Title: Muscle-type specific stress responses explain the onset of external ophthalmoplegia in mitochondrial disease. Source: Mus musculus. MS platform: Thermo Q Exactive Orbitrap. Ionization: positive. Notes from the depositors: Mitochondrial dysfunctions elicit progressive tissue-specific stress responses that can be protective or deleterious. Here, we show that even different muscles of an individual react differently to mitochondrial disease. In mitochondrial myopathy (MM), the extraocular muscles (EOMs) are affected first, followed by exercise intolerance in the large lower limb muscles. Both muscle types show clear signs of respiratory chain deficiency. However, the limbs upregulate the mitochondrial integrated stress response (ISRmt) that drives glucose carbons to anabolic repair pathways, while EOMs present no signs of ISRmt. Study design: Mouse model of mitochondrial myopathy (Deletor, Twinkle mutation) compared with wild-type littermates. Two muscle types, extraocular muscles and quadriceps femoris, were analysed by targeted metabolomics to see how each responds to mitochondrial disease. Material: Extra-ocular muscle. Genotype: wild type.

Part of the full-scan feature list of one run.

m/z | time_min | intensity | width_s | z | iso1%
225.016 | 12.51 | 7.2e5 | 11 | - | -
472.965 | 12.51 | 4.0e5 | 12 | - | -
127.039 | 12.51 | 3.2e5 | 11 | - | -
228.922 | 12.51 | 3.2e5 | 13 | - | -
388.983 | 12.51 | 3.0e5 | 13 | - | -
346.027 | 12.51 | 3.0e5 | 12 | - | -
684.255 | 12.51 | 2.7e5 | 21 | 1 | 35
410.965 | 12.51 | 2.7e5 | 13 | - | -
494.947 | 12.51 | 2.5e5 | 11 | - | -
176.164 | 12.51 | 1.7e5 | 28 | - | -
432.947 | 12.51 | 1.6e5 | 12 | - | -
266.962 | 12.51 | 1.6e5 | 11 | - | -
287.087 | 12.51 | 1.4e5 | 11 | - | -
632.846 | 12.51 | 1.3e5 | 35 | - | -
370.946 | 12.51 | 1.2e5 | 7 | - | -
508.942 | 12.51 | 1.1e5 | 11 | - | -
530.923 | 12.51 | 9.8e4 | 12 | - | -
168.954 | 12.51 | 9.4e4 | 15 | - | -
469.020 | 12.51 | 9.0e4 | 12 | - | -
261.037 | 12.53 | 1.3e6 | 12 | 1 | 8
148.060 | 12.53 | 9.3e5 | 9 | 1 | 6
206.940 | 12.53 | 7.7e5 | 12 | - | -
243.026 | 12.53 | 7.7e5 | 13 | 1 | 5
371.044 | 12.53 | 7.2e5 | 11 | 1 | 14
393.026 | 12.53 | 3.9e5 | 9 | - | -
284.029 | 12.53 | 2.6e5 | 12 | - | -
288.943 | 12.53 | 2.0e5 | 12 | - | -
350.156 | 12.53 | 1.7e5 | 11 | - | -
415.007 | 12.53 | 1.5e5 | 9 | - | -
556.947 | 12.53 | 1.5e5 | 7 | - | -
216.042 | 12.53 | 1.4e5 | 14 | - | -
118.091 | 12.53 | 1.2e5 | 13 | - | -
306.012 | 12.53 | 1.2e5 | 12 | - | -
240.033 | 12.53 | 1.0e5 | 54 | - | -
132.077 | 12.55 | 2.0e6 | 15 | - | -
348.965 | 12.55 | 3.1e5 | 13 | - | -
207.005 | 12.55 | 1.7e5 | 12 | - | -
128.949 | 12.57 | 5.1e5 | 23 | - | -
62.983 | 12.57 | 2.7e5 | 7 | - | -
58.065 | 12.59 | 2.8e5 | 31 | - | -
205.118 | 12.59 | 2.1e5 | 11 | - | -
227.100 | 12.59 | 1.4e5 | 13 | - | -
59.061 | 12.61 | 1.8e6 | 13 | - | -
150.091 | 12.61 | 1.2e6 | 20 | - | -
218.211 | 12.61 | 9.4e4 | 84 | - | -
143.118 | 12.61 | 9.3e4 | 13 | - | -
249.082 | 12.63 | 1.3e5 | 12 | - | -
59.061 | 12.65 | 1.5e6 | 8 | 1 | 5
635.141 | 12.65 | 2.2e5 | 11 | 1 | 33
613.159 | 12.67 | 4.7e5 | 12 | 1 | 24
337.171 | 12.67 | 2.5e5 | 16 | - | -
657.122 | 12.67 | 1.2e5 | 9 | - | -
242.642 | 12.69 | 1.0e6 | 5 | - | -
307.083 | 12.69 | 4.6e5 | 5 | - | -
130.159 | 12.69 | 3.1e5 | 114 | - | -
202.922 | 12.69 | 2.7e5 | 50 | - | -
268.893 | 12.69 | 2.5e5 | 34 | - | -
137.984 | 12.69 | 1.9e5 | 41 | - | -
162.929 | 12.69 | 1.9e5 | 54 | - | -
203.956 | 12.69 | 1.6e5 | 27 | - | -
212.212 | 12.69 | 1.6e5 | 110 | - | -
292.908 | 12.69 | 9.6e4 | 34 | - | -
186.196 | 12.69 | 9.4e4 | 46 | - | -
106.972 | 12.73 | 1.9e6 | 14 | - | -
186.944 | 12.73 | 2.0e5 | 43 | - | -
118.083 | 12.73 | 1.7e5 | 11 | - | -
371.036 | 12.79 | 1.2e5 | 25 | - | -
150.128 | 12.79 | 8.8e4 | 34 | - | -
146.980 | 12.80 | 1.6e5 | 154 | - | -
118.082 | 12.80 | 1.3e5 | 24 | - | -
290.884 | 12.84 | 4.5e5 | 30 | - | -
59.061 | 12.88 | 1.8e6 | 9 | - | -
334.874 | 12.88 | 1.3e5 | 28 | - | -
268.902 | 12.88 | 1.1e5 | 27 | - | -
228.910 | 12.90 | 1.3e5 | 33 | - | -
250.892 | 12.92 | 6.1e5 | 27 | - | -
242.878 | 12.94 | 2.3e5 | 24 | - | -
312.892 | 12.94 | 2.0e5 | 27 | - | -
356.856 | 12.94 | 1.5e5 | 30 | - | -
118.082 | 12.94 | 1.2e5 | 20 | - | -
304.162 | 12.94 | 1.0e5 | 11 | - | -
184.920 | 12.98 | 1.1e6 | 26 | - | -
282.871 | 12.98 | 1.4e5 | 20 | - | -
202.886 | 13.00 | 2.4e5 | 26 | - | -
349.054 | 13.00 | 1.3e5 | 44 | - | -
146.926 | 13.02 | 4.0e5 | 37 | - | -
220.896 | 13.04 | 2.5e5 | 24 | - | -
372.830 | 13.06 | 9.9e4 | 12 | - | -
180.904 | 13.08 | 5.1e5 | 30 | - | -
306.858 | 13.10 | 2.4e5 | 17 | - | -
258.852 | 13.10 | 1.4e5 | 19 | - | -
328.866 | 13.10 | 1.2e5 | 25 | - | -
236.870 | 13.14 | 1.5e5 | 24 | - | -
64.016 | 13.16 | 2.1e6 | 11 | - | -
158.922 | 13.16 | 5.6e5 | 33 | - | -
266.866 | 13.16 | 4.7e5 | 23 | - | -
260.197 | 13.16 | 2.5e5 | 14 | 1 | 13
218.860 | 13.16 | 1.6e5 | 26 | - | -
244.884 | 13.20 | 1.2e5 | 37 | - | -
200.894 | 13.22 | 9.6e5 | 37 | - | -
142.939 | 13.22 | 1.3e5 | 10 | - | -
180.894 | 13.24 | 2.0e5 | 11 | - | -
104.071 | 13.26 | 1.8e6 | 36 | - | -
122.945 | 13.26 | 6.5e5 | 33 | - | -
69.045 | 13.26 | 5.3e5 | 44 | - | -
196.868 | 13.26 | 5.0e5 | 10 | - | -
106.086 | 13.26 | 4.9e5 | 77 | - | -
80.954 | 13.26 | 4.3e5 | 36 | - | -
212.842 | 13.26 | 4.0e5 | 11 | - | -
158.913 | 13.26 | 3.4e5 | 10 | - | -
174.886 | 13.26 | 3.1e5 | 11 | - | -
58.065 | 13.26 | 2.1e5 | 20 | - | -
322.832 | 13.26 | 1.8e5 | 24 | - | -
205.155 | 13.26 | 1.6e5 | 15 | - | -
202.892 | 13.26 | 1.5e5 | 33 | - | -
84.911 | 13.26 | 1.5e5 | 31 | - | -
252.835 | 13.26 | 1.1e5 | 9 | - | -
236.861 | 13.26 | 9.7e4 | 11 | - | -
274.826 | 13.26 | 9.7e4 | 27 | - | -
318.806 | 13.28 | 9.0e4 | 11 | - | -
162.899 | 13.30 | 1.5e6 | 13 | - | -
178.903 | 13.34 | 9.4e4 | 30 | - | -
83.060 | 13.36 | 2.1e6 | 9 | - | -
284.838 | 13.36 | 1.6e5 | 34 | - | -
198.876 | 13.36 | 9.1e4 | 33 | - | -
282.839 | 13.38 | 6.9e5 | 36 | - | -
58.065 | 13.38 | 2.1e5 | 8 | - | -
464.081 | 13.38 | 9.1e4 | 14 | - | -
162.899 | 13.40 | 2.0e6 | 18 | - | -
196.878 | 13.40 | 5.8e5 | 44 | - | -
160.894 | 13.40 | 1.2e5 | 19 | - | -
234.834 | 13.42 | 2.4e5 | 39 | - | -
96.928 | 13.44 | 1.6e6 | 15 | - | -
344.840 | 13.44 | 1.5e5 | 36 | - | -
118.091 | 13.44 | 9.2e4 | 7 | - | -
382.796 | 13.46 | 1.1e5 | 31 | - | -
138.919 | 13.48 | 5.0e5 | 13 | - | -
338.806 | 13.48 | 2.4e5 | 30 | - | -
176.882 | 13.48 | 1.6e5 | 34 | - | -
444.796 | 13.48 | 1.0e5 | 28 | - | -
422.814 | 13.48 | 9.8e4 | 27 | - | -
277.095 | 13.50 | 1.7e5 | 66 | - | -
238.876 | 13.50 | 1.5e5 | 33 | - | -
156.042 | 13.50 | 1.3e5 | 33 | - | -
174.896 | 13.54 | 8.8e5 | 47 | - | -
322.858 | 13.54 | 1.6e5 | 34 | - | -
118.082 | 13.54 | 1.2e5 | 46 | - | -
298.813 | 13.56 | 1.5e6 | 33 | - | -
354.780 | 13.56 | 3.1e5 | 31 | - | -
398.770 | 13.56 | 1.7e5 | 27 | - | -
262.856 | 13.56 | 1.4e5 | 34 | - | -
356.778 | 13.56 | 1.2e5 | 25 | - | -
252.806 | 13.56 | 1.1e5 | 33 | - | -
622.726 | 13.56 | 9.8e4 | 34 | - | -
252.844 | 13.56 | 9.4e4 | 33 | - | -
216.868 | 13.58 | 1.7e6 | 38 | - | -
314.787 | 13.58 | 1.3e6 | 26 | 1 | 3
276.831 | 13.58 | 1.2e6 | 30 | - | -
250.051 | 13.58 | 6.6e5 | 69 | - | -
260.857 | 13.58 | 5.4e5 | 37 | - | -
300.811 | 13.58 | 4.4e5 | 33 | - | -
218.866 | 13.58 | 3.9e5 | 34 | - | -
338.832 | 13.58 | 3.7e5 | 30 | - | -
360.814 | 13.58 | 3.5e5 | 33 | - | -
278.830 | 13.58 | 3.4e5 | 31 | - | -
194.877 | 13.58 | 2.2e5 | 49 | - | -
476.744 | 13.58 | 2.0e5 | 30 | - | -
378.785 | 13.58 | 1.8e5 | 30 | - | -
438.788 | 13.58 | 1.7e5 | 25 | - | -
290.800 | 13.58 | 1.4e5 | 40 | - | -
76.076 | 13.58 | 1.1e5 | 33 | - | -
362.811 | 13.58 | 9.8e4 | 30 | - | -
232.842 | 13.60 | 1.3e6 | 30 | - | -
212.852 | 13.60 | 1.0e6 | 39 | - | -
180.871 | 13.60 | 5.6e5 | 31 | - | -
234.840 | 13.60 | 3.8e5 | 31 | - | -
370.754 | 13.60 | 2.5e5 | 24 | - | -
214.850 | 13.60 | 2.2e5 | 38 | - | -
58.065 | 13.60 | 2.2e5 | 17 | - | -
460.770 | 13.60 | 2.0e5 | 33 | - | -
414.744 | 13.60 | 1.2e5 | 28 | - | -
306.774 | 13.60 | 1.1e5 | 28 | - | -
376.788 | 13.61 | 4.4e5 | 32 | - | -
250.808 | 13.61 | 3.5e5 | 40 | - | -
250.843 | 13.61 | 1.8e5 | 39 | - | -
118.091 | 13.61 | 1.7e5 | 103 | - | -
538.744 | 13.61 | 1.3e5 | 22 | - | -
96.928 | 13.63 | 2.2e6 | 21 | - | -
138.919 | 13.63 | 7.7e5 | 14 | - | -
79.990 | 13.63 | 6.9e5 | 30 | - | -
94.933 | 13.63 | 1.5e5 | 6 | - | -
340.830 | 13.63 | 1.2e5 | 28 | - | -
234.865 | 13.63 | 9.4e4 | 37 | - | -
478.742 | 13.63 | 9.3e4 | 28 | - | -
179.877 | 13.65 | 9.6e4 | 30 | - | -
156.077 | 13.67 | 2.0e6 | 8 | - | -
83.060 | 13.69 | 1.8e6 | 18 | - | -
176.883 | 13.69 | 2.4e5 | 19 | - | -
160.908 | 13.69 | 8.9e4 | 15 | - | -
176.164 | 13.71 | 5.5e5 | 20 | 1 | 13
64.016 | 13.73 | 6.3e5 | 34 | - | -
69.045 | 13.73 | 4.2e5 | 15 | - | -
138.919 | 13.77 | 5.3e5 | 12 | - | -
118.082 | 13.79 | 1.7e5 | 37 | - | -
140.917 | 13.79 | 1.0e5 | 43 | - | -
175.144 | 13.83 | 2.7e5 | 13 | - | -
114.066 | 13.85 | 2.0e6 | 11 | - | -
153.958 | 13.85 | 1.2e5 | 74 | - | -
157.133 | 13.85 | 1.0e5 | 30 | - | -
153.139 | 13.85 | 9.7e4 | 38 | - | -
136.022 | 13.89 | 3.7e5 | 63 | - | -
114.066 | 13.91 | 1.9e6 | 7 | - | -
61.040 | 13.91 | 5.6e5 | 63 | - | -
118.082 | 14.05 | 1.1e5 | 49 | - | -
114.066 | 14.13 | 1.9e6 | 21 | - | -
69.045 | 14.13 | 3.9e5 | 64 | - | -
83.060 | 14.15 | 1.8e6 | 26 | - | -
126.103 | 14.15 | 1.3e6 | 26 | 1 | 8
104.071 | 14.15 | 9.9e5 | 26 | - | -
109.076 | 14.15 | 9.8e4 | 26 | - | -
90.091 | 14.21 | 3.5e5 | 13 | - | -
139.123 | 14.31 | 3.2e5 | 35 | - | -
148.097 | 14.35 | 3.6e5 | 44 | - | -
94.930 | 14.39 | 1.2e6 | 28 | - | -
160.901 | 14.41 | 1.4e6 | 32 | - | -
104.071 | 14.41 | 1.0e6 | 8 | - | -
90.091 | 14.41 | 5.4e5 | 28 | 1 | 4
114.066 | 14.49 | 1.8e6 | 11 | - | -
83.060 | 14.49 | 1.7e6 | 11 | - | -
131.118 | 14.51 | 9.4e4 | 24 | - | -
132.077 | 14.57 | 2.0e6 | 5 | - | -
72.081 | 14.71 | 4.3e5 | 75 | 1 | 5
62.060 | 14.75 | 1.5e6 | 6 | - | -
347.229 | 14.75 | 1.5e5 | 20 | - | -
189.160 | 14.77 | 8.0e5 | 16 | 1 | 10
104.107 | 14.81 | 2.0e6 | 6 | - | -
87.092 | 14.81 | 1.2e5 | 32 | - | -
191.139 | 14.83 | 4.0e5 | 17 | 1 | 10
180.904 | 14.83 | 8.9e4 | 76 | - | -
58.065 | 14.85 | 2.0e5 | 48 | - | -
177.087 | 14.91 | 1.7e5 | 17 | - | -
133.097 | 14.93 | 1.7e6 | 18 | 1 | 5
116.071 | 14.93 | 7.5e5 | 24 | 1 | 6
115.087 | 14.95 | 1.8e5 | 20 | - | -
171.053 | 14.96 | 1.4e5 | 19 | - | -
105.110 | 14.98 | 1.2e6 | 6 | - | -
58.065 | 14.98 | 3.2e5 | 8 | - | -
218.150 | 14.98 | 2.7e5 | 14 | - | -
118.083 | 14.98 | 1.2e5 | 17 | - | -
59.061 | 15.02 | 1.5e6 | 12 | - | -
69.045 | 15.02 | 3.8e5 | 12 | - | -
234.870 | 15.04 | 9.9e4 | 73 | - | -
357.249 | 15.06 | 4.0e5 | 19 | 1 | 19
118.082 | 15.06 | 1.4e5 | 44 | - | -
179.128 | 15.08 | 1.1e5 | 24 | - | -
104.071 | 15.10 | 1.3e6 | 38 | - | -
58.065 | 15.10 | 6.0e5 | 7 | - | -
104.078 | 15.18 | 3.0e5 | 19 | - | -
132.077 | 15.20 | 1.2e6 | 5 | - | -
104.103 | 15.20 | 1.1e6 | 12 | - | -
136.022 | 15.20 | 4.5e5 | 39 | - | -
104.134 | 15.22 | 2.4e5 | 12 | - | -
137.980 | 15.22 | 1.1e5 | 78 | - | -
59.061 | 15.24 | 1.5e6 | 6 | - | -
212.149 | 15.24 | 1.1e5 | 5 | - | -
105.104 | 15.26 | 4.9e5 | 22 | 1 | 11
139.123 | 15.26 | 4.0e5 | 142 | - | -
82.053 | 15.26 | 3.8e5 | 49 | - | -
157.097 | 15.26 | 2.3e5 | 20 | - | -
104.071 | 15.28 | 1.5e6 | 13 | - | -
58.065 | 15.28 | 1.1e6 | 13 | - | -
60.081 | 15.28 | 9.7e5 | 14 | 1 | 5
123.040 | 15.28 | 8.7e5 | 75 | - | -
88.076 | 15.28 | 8.3e5 | 56 | - | -
72.081 | 15.28 | 4.6e5 | 104 | - | -
148.097 | 15.28 | 3.6e5 | 138 | - | -
59.073 | 15.28 | 2.7e5 | 21 | - | -
325.160 | 15.28 | 1.9e5 | 13 | - | -
59.061 | 15.34 | 1.5e6 | 70 | - | -
75.100 | 15.34 | 7.9e5 | 61 | - | -
69.045 | 15.34 | 4.6e5 | 26 | - | -
161.128 | 15.36 | 1.1e6 | 21 | 1 | 8
118.083 | 15.36 | 1.3e5 | 14 | - | -
104.111 | 15.38 | 6.6e5 | 8 | - | -
104.112 | 15.38 | 3.8e5 | 5 | - | -
144.102 | 15.38 | 1.6e5 | 21 | - | -
83.060 | 15.40 | 1.9e6 | 16 | - | -
139.018 | 15.40 | 1.2e6 | 94 | - | -
119.090 | 15.40 | 9.1e5 | 88 | - | -
118.082 | 15.40 | 1.6e5 | 5 | - | -
104.114 | 15.40 | 1.4e5 | 15 | - | -
104.099 | 15.42 | 9.8e4 | 12 | - | -
58.065 | 15.46 | 7.9e5 | 6 | - | -
118.091 | 15.48 | 1.3e5 | 18 | - | -
132.077 | 15.50 | 1.4e6 | 5 | - | -
189.135 | 15.54 | 8.8e5 | 19 | 1 | 12
118.082 | 15.54 | 1.2e5 | 13 | - | -
104.071 | 15.56 | 1.5e6 | 40 | - | -
74.095 | 15.57 | 4.1e5 | 5 | - | -
105.110 | 15.61 | 1.4e6 | 10 | - | -
83.060 | 15.67 | 1.4e6 | 7 | - | -
188.139 | 15.67 | 6.3e5 | 15 | 1 | 10
136.022 | 15.67 | 3.8e5 | 17 | - | -
132.077 | 15.69 | 1.5e6 | 5 | - | -
139.018 | 15.69 | 1.3e6 | 18 | - | -
180.105 | 15.69 | 2.2e5 | 24 | - | -
166.064 | 15.69 | 9.0e4 | 363 | - | -
233.924 | 15.69 | 8.8e4 | 34 | - | -
114.066 | 15.75 | 2.1e6 | 32 | - | -
76.076 | 15.75 | 6.5e5 | 25 | 1 | 8
69.045 | 15.75 | 4.1e5 | 38 | - | -
82.053 | 15.75 | 3.0e5 | 96 | - | -
103.087 | 15.75 | 1.5e5 | 25 | - | -
265.112 | 15.81 | 1.9e5 | 37 | - | -
58.065 | 15.83 | 2.8e5 | 11 | - | -
83.060 | 15.85 | 1.2e6 | 26 | - | -
115.087 | 15.85 | 1.3e5 | 30 | - | -
147.113 | 15.91 | 1.5e6 | 5 | - | -
136.022 | 15.91 | 3.6e5 | 8 | - | -
118.082 | 15.95 | 1.3e5 | 21 | - | -
58.065 | 15.99 | 2.5e5 | 8 | - | -
139.018 | 16.03 | 1.1e6 | 14 | - | -
118.091 | 16.05 | 1.4e5 | 48 | - | -
61.040 | 16.09 | 5.9e5 | 81 | - | -
147.118 | 16.09 | 1.2e5 | 9 | - | -
147.106 | 16.09 | 1.1e5 | 15 | - | -
58.065 | 16.11 | 2.5e5 | 18 | - | -
128.071 | 16.11 | 1.9e5 | 25 | - | -
251.135 | 16.11 | 1.4e5 | 19 | - | -
212.087 | 16.11 | 1.0e5 | 18 | - | -
191.103 | 16.13 | 1.3e6 | 18 | 1 | 7
148.116 | 16.13 | 1.2e6 | 17 | 1 | 2
358.200 | 16.13 | 7.4e5 | 13 | 1 | 16
185.069 | 16.13 | 4.8e5 | 17 | 1 | 8
169.095 | 16.13 | 4.4e5 | 20 | - | -
257.153 | 16.13 | 2.3e5 | 37 | - | -
210.109 | 16.13 | 1.5e5 | 19 | - | -
214.099 | 16.13 | 1.1e5 | 31 | - | -
212.084 | 16.13 | 9.8e4 | 34 | - | -
84.081 | 16.15 | 7.9e5 | 18 | 1 | 6
129.102 | 16.15 | 2.9e5 | 12 | - | -
315.188 | 16.15 | 1.8e5 | 13 | 1 | 19
293.218 | 16.17 | 2.7e5 | 12 | 1 | 14
226.086 | 16.17 | 2.1e5 | 21 | - | -
267.113 | 16.17 | 1.9e5 | 20 | - | -
191.077 | 16.17 | 9.2e4 | 21 | - | -
331.165 | 16.19 | 1.3e5 | 14 | 1 | 22
147.119 | 16.19 | 1.2e5 | 14 | - | -
267.059 | 16.19 | 1.2e5 | 24 | - | -
212.106 | 16.19 | 1.1e5 | 30 | 1 | 20
324.063 | 16.19 | 1.1e5 | 25 | - | -
74.099 | 16.19 | 9.7e4 | 6 | - | -
136.022 | 16.21 | 4.5e5 | 33 | - | -
61.040 | 16.23 | 5.1e5 | 5 | - | -
118.083 | 16.23 | 1.3e5 | 15 | - | -
83.060 | 16.25 | 1.1e6 | 12 | - | -
118.082 | 16.31 | 1.0e5 | 17 | - | -
61.040 | 16.33 | 5.6e5 | 5 | - | -
164.128 | 16.41 | 6.9e5 | 23 | 1 | 8
114.066 | 16.45 | 2.0e6 | 21 | - | -
83.060 | 16.45 | 1.2e6 | 14 | - | -
58.065 | 16.45 | 1.9e5 | 10 | - | -
59.061 | 16.49 | 1.3e6 | 20 | - | -
118.082 | 16.49 | 1.4e5 | 33 | - | -
112.083 | 16.49 | 9.5e4 | 17 | - | -
114.066 | 16.61 | 1.7e6 | 6 | - | -
58.065 | 16.61 | 1.9e5 | 8 | - | -
61.040 | 16.63 | 5.3e5 | 18 | - | -
260.011 | 16.67 | 1.1e5 | 249 | - | -
104.071 | 16.68 | 1.2e6 | 6 | - | -
61.040 | 16.72 | 5.6e5 | 11 | - | -
175.111 | 16.74 | 2.0e5 | 11 | - | -
95.060 | 16.78 | 8.0e5 | 31 | - | -
58.065 | 16.78 | 2.0e5 | 11 | - | -
180.044 | 16.78 | 1.7e5 | 416 | - | -
112.083 | 16.78 | 1.2e5 | 18 | - | -
112.091 | 16.78 | 1.1e5 | 61 | - | -
254.092 | 16.80 | 3.2e5 | 19 | 1 | 10
197.101 | 16.80 | 2.9e5 | 18 | - | -
175.111 | 16.80 | 2.9e5 | 17 | - | -
349.230 | 16.82 | 1.1e5 | 11 | - | -
114.066 | 16.84 | 2.1e6 | 27 | - | -
59.061 | 16.84 | 1.4e6 | 21 | - | -
83.060 | 16.84 | 1.3e6 | 5 | - | -
158.092 | 16.84 | 9.2e5 | 18 | 1 | 9
95.060 | 16.84 | 8.7e5 | 7 | - | -
97.991 | 16.84 | 6.6e5 | 130 | - | -
136.022 | 16.84 | 4.8e5 | 18 | - | -
72.081 | 16.84 | 4.0e5 | 124 | - | -
69.045 | 16.84 | 3.8e5 | 65 | - | -
70.065 | 16.84 | 2.6e5 | 8 | - | -
113.084 | 16.84 | 1.8e5 | 69 | - | -
352.069 | 16.84 | 9.9e4 | 19 | - | -
219.109 | 16.86 | 1.3e6 | 17 | 1 | 9
176.116 | 16.86 | 5.8e5 | 19 | 1 | 6
130.098 | 16.86 | 3.9e5 | 17 | - | -
238.115 | 16.86 | 3.0e5 | 18 | 1 | 12
213.075 | 16.86 | 2.5e5 | 17 | - | -
127.098 | 16.86 | 1.9e5 | 18 | - | -
386.207 | 16.86 | 1.9e5 | 13 | - | -
